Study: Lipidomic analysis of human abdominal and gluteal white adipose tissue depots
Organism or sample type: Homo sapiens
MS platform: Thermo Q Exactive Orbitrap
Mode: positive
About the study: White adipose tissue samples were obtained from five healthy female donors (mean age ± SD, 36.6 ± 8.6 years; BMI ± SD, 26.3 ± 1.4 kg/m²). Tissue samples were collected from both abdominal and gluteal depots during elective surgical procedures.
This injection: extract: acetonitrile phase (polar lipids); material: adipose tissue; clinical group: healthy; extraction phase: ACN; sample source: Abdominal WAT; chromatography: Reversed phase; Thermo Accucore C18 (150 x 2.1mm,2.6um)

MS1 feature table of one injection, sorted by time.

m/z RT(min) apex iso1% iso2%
974.7534 15.31 1.7e5 - -
682.3651 15.31 5.2e4 - -
648.6310 15.35 1.7e5 - -
841.7212 15.35 6.2e4 - -
294.2412 15.35 5.7e4 - -
343.1322 15.40 1.5e5 - -
713.5714 15.40 1.1e5 - -
283.2272 15.40 5.6e4 - -
281.2120 15.40 4.6e4 - -
708.6159 15.44 1.5e5 46 -
532.8834 15.49 5.3e4 - -
682.6007 15.53 2.3e5 47 -
537.5731 15.53 1.8e5 - -
687.5555 15.53 1.7e5 - -
710.6308 15.58 6.1e4 - -
306.2434 15.58 5.9e4 - -
307.1908 15.58 5.0e4 - -
293.1740 15.62 5.4e4 - -
787.5402 15.72 3.7e5 42 -
782.5852 15.72 3.4e5 - -
656.5842 15.72 2.8e5 42 -
648.6309 15.76 3.3e5 - -
692.6569 15.76 9.5e4 - -
432.3332 15.76 5.7e4 - -
365.2786 15.76 5.7e4 - -
453.1671 15.76 5.2e4 - -
271.1901 15.76 5.2e4 - -
670.6142 15.81 2.7e5 - -
622.6151 15.81 2.2e5 - -
905.6707 15.81 1.9e5 50 -
644.5970 15.81 1.7e5 - -
483.3428 15.81 6.5e4 - -
973.6590 15.85 8.4e4 - -
459.3033 15.85 6.4e4 - -
360.1513 15.85 5.6e4 - -
696.6145 15.85 5.1e4 - -
659.5155 15.85 5.1e4 - -
274.2747 15.85 5.0e4 - -
328.2573 15.85 4.9e4 - -
812.7014 15.90 1.8e5 - -
834.6816 15.90 1.4e5 - -
538.5405 15.90 5.7e4 - -
363.2942 15.90 5.6e4 - -
521.9935 15.90 5.1e4 - -
251.1646 15.90 5.1e4 - -
725.4706 15.94 5.7e4 - -
906.7773 15.94 5.0e4 - -
816.5705 15.99 8.8e4 - -
839.7533 15.99 5.4e4 - -
255.1962 16.03 5.1e4 - -
261.0931 16.08 6.8e4 - -
880.7612 16.08 6.4e4 - -
670.5640 16.12 5.3e4 - -
829.7183 16.16 2.9e5 58 -
372.1671 16.16 6.0e4 - -
571.9329 16.16 5.6e4 - -
613.5615 16.21 5.8e4 - -
492.8855 16.21 5.1e4 - -
385.8740 16.25 5.0e4 - -
550.4184 16.25 4.8e4 - -
446.3489 16.25 4.5e4 - -
684.6152 16.30 1.6e5 - -
483.6482 16.30 9.5e4 - -
631.8106 16.30 5.7e4 - -
252.0508 16.30 5.5e4 - -
307.1908 16.30 4.6e4 - -
280.2359 16.30 4.4e4 - -
877.8063 16.34 5.2e4 - -
575.8493 16.34 4.9e4 - -
737.6505 16.39 7.5e4 - -
475.3113 16.39 5.6e4 - -
526.3626 16.39 4.9e4 - -
636.6309 16.43 8.6e4 - -
460.9257 16.43 4.9e4 - -
659.5152 16.43 4.6e4 - -
689.5709 16.47 1.2e5 - -
659.4841 16.47 6.1e4 - -
593.9457 16.47 5.1e4 - -
685.6187 16.52 8.0e4 - -
578.3757 16.52 6.0e4 - -
325.2380 16.52 5.2e4 - -
736.6470 16.57 1.6e5 - -
741.6031 16.57 1.3e5 - -
888.7680 16.57 6.7e4 - -
457.2751 16.57 6.0e4 - -
271.1899 16.57 5.4e4 - -
710.6312 16.61 2.1e5 45 -
715.5871 16.61 1.6e5 - -
647.5606 16.61 1.4e5 - -
340.3945 16.61 4.8e4 - -
891.7863 16.70 6.9e4 - -
839.7536 16.70 5.8e4 - -
270.3163 16.70 4.3e4 - -
767.6183 16.75 8.0e4 - -
762.6626 16.75 7.6e4 - -
578.0410 16.75 5.9e4 - -
359.2055 16.79 5.4e4 - -
371.8854 16.79 4.7e4 - -
505.3914 16.84 4.8e4 - -
363.2942 16.84 4.7e4 - -
415.1068 16.88 4.4e4 - -
565.6041 16.93 1.7e5 - -
470.3338 16.93 5.3e4 - -
446.3490 16.93 5.2e4 - -
409.2729 16.97 5.3e4 - -
396.9080 16.97 5.1e4 - -
684.8046 17.02 6.2e4 - -
328.2571 17.02 4.8e4 - -
737.5757 17.06 1.8e5 - -
650.6463 17.06 1.6e5 - -
732.6188 17.06 1.5e5 - -
672.6282 17.06 1.1e5 - -
274.2747 17.06 4.9e4 - -
582.8640 17.06 4.6e4 - -
724.6465 17.11 5.5e4 - -
729.6015 17.11 4.5e4 - -
264.9290 17.15 4.6e4 - -
263.1649 17.15 4.5e4 - -
360.1512 17.33 4.4e4 - -
283.2271 17.37 5.6e4 - -
409.2728 17.37 4.7e4 - -
400.8286 17.37 4.4e4 - -
738.6624 17.42 2.7e5 51 -
724.9682 17.42 5.0e4 - -
307.1906 17.42 4.9e4 - -
627.2380 17.42 4.2e4 - -
743.6178 17.46 2.1e5 49 -
575.1269 17.46 4.5e4 - -
790.6941 17.51 2.5e5 53 21
795.6494 17.51 2.1e5 47 -
895.7405 17.51 7.4e4 - -
773.5480 17.51 5.5e4 - -
267.1588 17.51 5.2e4 - -
255.1961 17.55 6.3e4 - -
920.7571 17.55 6.0e4 - -
372.0669 17.55 5.3e4 - -
251.1644 17.55 4.9e4 - -
294.2413 17.55 4.7e4 - -
426.2193 17.55 4.6e4 - -
764.6782 17.60 3.3e5 51 17
712.6466 17.60 2.2e5 49 -
717.6022 17.60 1.8e5 45 -
761.2218 17.60 6.6e4 - -
270.3162 17.60 5.0e4 - -
796.7399 17.60 4.7e4 - -
769.6337 17.64 3.1e5 49 -
821.6650 17.64 2.9e5 54 -
817.7125 17.64 2.2e5 30 -
896.7980 17.64 5.7e4 - -
687.2037 17.64 5.4e4 - -
855.8302 17.64 4.8e4 - -
402.8255 17.64 4.8e4 - -
483.3426 17.64 4.7e4 - -
319.2252 17.64 4.3e4 - -
436.8581 17.64 4.1e4 - -
522.3864 17.68 5.5e4 - -
325.2377 17.68 4.9e4 - -
541.4518 17.73 5.5e4 - -
561.1110 17.77 7.2e4 - -
578.3753 17.77 5.7e4 - -
356.3895 17.77 5.6e4 - -
873.6967 17.91 9.6e4 - -
869.7467 17.91 6.4e4 - -
281.2119 17.91 4.8e4 - -
289.1783 17.91 4.5e4 - -
842.7264 17.95 1.7e5 55 -
847.6809 17.95 1.5e5 51 -
527.4057 17.95 6.6e4 - -
269.1754 17.95 5.2e4 - -
282.2798 17.95 4.6e4 - -
894.7554 17.99 1.5e5 63 -
899.7119 17.99 1.4e5 63 -
757.6337 17.99 9.6e4 - -
753.6808 17.99 6.5e4 - -
429.8445 17.99 6.1e4 - -
532.8832 17.99 5.9e4 - -
392.2657 17.99 5.6e4 - -
396.9077 18.04 5.2e4 - -
359.2057 18.08 5.3e4 - -
307.1906 18.08 4.9e4 - -
481.2856 18.08 4.8e4 - -
497.8321 18.08 4.5e4 - -
731.6179 18.13 7.0e4 - -
538.3991 18.13 4.6e4 - -
742.5767 18.13 4.3e4 - -
726.6624 18.17 8.1e4 - -
446.3488 18.17 5.4e4 - -
319.2253 18.17 4.8e4 - -
845.8012 18.22 4.8e4 - -
752.6781 18.26 1.1e5 - -
295.2126 18.26 6.7e4 - -
453.3991 18.26 5.6e4 - -
421.8896 18.26 4.8e4 - -
783.6499 18.30 1.2e5 65 -
280.2357 18.30 4.9e4 - -
778.6937 18.35 1.3e5 59 -
565.8203 18.35 4.2e4 - -
868.7415 18.39 1.1e5 - -
809.6646 18.39 7.7e4 - -
874.6995 18.39 7.0e4 - -
